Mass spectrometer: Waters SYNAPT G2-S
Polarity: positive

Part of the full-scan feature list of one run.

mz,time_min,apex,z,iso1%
270.978,12.12,4.6e2,-,-
371.126,12.12,4.3e2,-,-
702.861,12.12,3.3e2,-,-
192.139,12.12,3.3e2,-,-
705.130,12.12,3.1e2,-,-
299.109,12.12,2.7e2,-,-
273.131,12.12,2.7e2,-,-
362.151,12.12,2.4e2,-,-
158.191,12.12,1.5e2,-,-
179.064,12.20,1.5e3,-,-
175.132,12.20,6.5e2,-,-
201.110,12.20,5.3e2,-,-
305.155,12.20,4.8e2,-,-
207.098,12.20,4.1e2,-,-
167.117,12.20,3.5e2,-,-
252.876,12.20,2.9e2,-,-
376.217,12.20,2.8e2,-,-
192.174,12.20,2.8e2,-,-
152.022,12.20,2.4e2,-,-
141.103,12.20,2.3e2,-,-
174.128,12.25,1.2e3,-,-
410.844,12.25,5.7e2,-,-
285.131,12.25,5.1e2,-,-
329.194,12.25,4.0e2,-,-
302.079,12.25,3.8e2,-,-
194.130,12.25,3.7e2,-,-
413.322,12.25,2.8e2,-,-
279.193,12.25,2.8e2,-,-
336.128,12.25,2.7e2,-,-
262.114,12.25,2.5e2,-,-
152.083,12.25,2.4e2,-,-
153.068,12.25,1.8e2,-,-
111.092,12.33,9.7e2,-,-
125.071,12.33,6.9e2,-,-
289.154,12.33,6.1e2,-,-
377.121,12.33,5.9e2,-,-
130.065,12.33,5.8e2,-,-
831.685,12.33,2.7e2,-,-
395.886,12.33,2.7e2,-,-
747.554,12.33,2.4e2,-,-
227.126,12.39,9.7e2,-,-
421.146,12.39,4.4e2,-,-
734.814,12.39,4.2e2,-,-
696.006,12.39,3.5e2,-,-
719.523,12.39,3.3e2,-,-
313.233,12.39,3.2e2,-,-
256.263,12.39,2.9e2,-,-
457.349,12.39,2.7e2,-,-
624.845,12.39,2.3e2,-,-
686.204,12.39,2.2e2,-,-
327.230,12.39,1.8e2,-,-
125.091,12.45,9.1e2,-,-
110.071,12.45,8.2e2,-,-
136.022,12.45,5.5e2,-,-
192.114,12.45,4.0e2,-,-
368.424,12.45,3.6e2,-,-
669.659,12.45,3.6e2,-,-
166.108,12.45,3.4e2,-,-
260.900,12.45,3.3e2,-,-
151.098,12.45,3.2e2,-,-
359.203,12.45,3.2e2,-,-
400.219,12.45,2.8e2,-,-
152.107,12.45,2.8e2,-,-
776.791,12.45,2.5e2,-,-
220.144,12.45,2.4e2,-,-
255.058,12.45,2.3e2,-,-
549.662,12.45,2.2e2,-,-
605.960,12.45,2.1e2,-,-
123.092,12.53,1.6e3,-,-
109.076,12.53,8.5e2,-,-
163.098,12.53,7.5e2,-,-
250.868,12.53,5.0e2,-,-
287.148,12.53,4.4e2,-,-
666.816,12.53,4.0e2,-,-
817.664,12.53,4.0e2,-,-
137.071,12.53,3.5e2,-,-
184.111,12.53,2.9e2,-,-
177.139,12.53,2.6e2,-,-
605.302,12.53,2.3e2,-,-
665.297,12.53,2.2e2,-,-
565.992,12.58,5.3e2,3,95
649.327,12.58,5.0e2,-,-
150.977,12.58,4.8e2,-,-
352.101,12.58,4.1e2,-,-
595.343,12.58,4.0e2,-,-
579.354,12.58,3.1e2,-,-
172.153,12.58,2.9e2,-,-
277.104,12.58,2.8e2,-,-
536.980,12.58,2.6e2,-,-
205.146,12.58,2.5e2,-,-
188.130,12.58,2.3e2,-,-
125.108,12.66,1.7e3,-,-
261.131,12.66,1.1e3,-,-
571.319,12.66,7.0e2,-,-
569.666,12.66,4.8e2,-,-
580.670,12.66,4.2e2,3,135
164.143,12.66,4.1e2,-,-
614.809,12.66,3.6e2,-,-
619.973,12.66,3.6e2,-,-
163.123,12.66,3.5e2,-,-
165.139,12.66,3.2e2,-,-
228.232,12.66,3.1e2,-,-
292.072,12.66,2.8e2,-,-
377.207,12.66,2.6e2,-,-
564.343,12.66,2.4e2,-,-
159.102,12.66,2.2e2,-,-
273.094,12.72,1.6e3,-,-
556.978,12.72,8.9e2,-,-
218.108,12.72,7.7e2,-,-
236.168,12.72,7.5e2,-,-
551.319,12.72,7.0e2,-,-
757.431,12.72,5.1e2,-,-
541.969,12.72,5.0e2,-,-
245.137,12.72,4.2e2,-,-
808.897,12.72,4.1e2,-,-
153.102,12.72,3.9e2,-,-
149.023,12.72,3.6e2,-,-
147.092,12.72,3.3e2,-,-
104.071,12.72,3.3e2,-,-
150.091,12.72,2.6e2,-,-
200.185,12.72,2.3e2,-,-
331.209,12.80,7.5e2,-,-
333.094,12.80,7.3e2,-,-
245.135,12.80,6.0e2,-,-
575.948,12.80,5.6e2,-,-
786.388,12.80,5.6e2,2,105
226.159,12.80,5.5e2,-,-
151.087,12.80,4.5e2,-,-
178.160,12.80,4.4e2,-,-
756.388,12.80,4.3e2,-,-
830.913,12.80,4.1e2,-,-
561.270,12.80,4.1e2,-,-
430.387,12.80,3.8e2,-,-
167.080,12.80,3.6e2,-,-
329.230,12.80,3.5e2,-,-
705.917,12.80,3.3e2,-,-
231.251,12.80,2.5e2,-,-
155.118,12.80,2.2e2,-,-
240.003,12.80,2.1e2,-,-
691.397,12.86,5.3e2,-,-
764.875,12.86,5.3e2,-,-
103.076,12.86,4.9e2,-,-
734.375,12.86,4.6e2,-,-
139.087,12.86,4.4e2,-,-
683.403,12.86,3.7e2,-,-
681.428,12.86,3.2e2,-,-
161.107,12.86,3.2e2,-,-
312.257,12.86,3.2e2,-,-
126.077,12.86,3.0e2,-,-
180.082,12.86,2.8e2,-,-
445.224,12.86,2.5e2,-,-
661.393,12.91,5.0e2,-,-
742.362,12.91,4.6e2,-,-
178.135,12.91,4.0e2,-,-
174.103,12.91,3.2e2,-,-
764.380,12.91,3.1e2,-,-
800.413,12.91,3.1e2,-,-
712.358,12.91,3.0e2,-,-
713.407,12.91,2.9e2,-,-
444.241,12.91,2.6e2,-,-
668.334,12.91,2.5e2,-,-
199.180,12.99,1.7e3,-,-
483.178,12.99,1.5e3,-,-
285.202,12.99,5.4e2,-,-
149.108,12.99,4.8e2,-,-
595.352,12.99,4.1e2,-,-
625.353,12.99,3.9e2,-,-
280.096,12.99,3.9e2,-,-
639.379,12.99,3.6e2,-,-
262.180,12.99,3.5e2,-,-
467.203,13.05,1.6e3,1,27
233.078,13.05,8.7e2,-,-
399.178,13.05,5.6e2,-,-
529.318,13.05,3.5e2,-,-
621.269,13.05,2.9e2,-,-
245.101,13.13,8.6e2,-,-
150.103,13.13,8.4e2,-,-
243.942,13.13,7.4e2,-,-
255.119,13.13,5.3e2,-,-
493.276,13.13,5.2e2,-,-
107.061,13.13,5.0e2,-,-
136.087,13.13,4.7e2,-,-
125.083,13.19,2.6e3,-,-
317.120,13.19,2.2e3,-,-
100.112,13.19,1.1e3,-,-
123.941,13.19,1.1e3,-,-
112.896,13.19,9.6e2,-,-
234.894,13.19,9.4e2,-,-
259.915,13.19,9.2e2,-,-
139.915,13.19,8.9e2,-,-
452.830,13.19,8.5e2,-,-
395.888,13.19,8.1e2,-,-
107.967,13.19,7.2e2,-,-
264.844,13.19,6.3e2,-,-
453.847,13.19,5.3e2,-,-
386.842,13.19,4.9e2,-,-
533.219,13.19,4.0e2,-,-
229.105,13.19,4.0e2,-,-
303.106,13.19,2.9e2,-,-
232.897,13.27,2.4e3,-,-
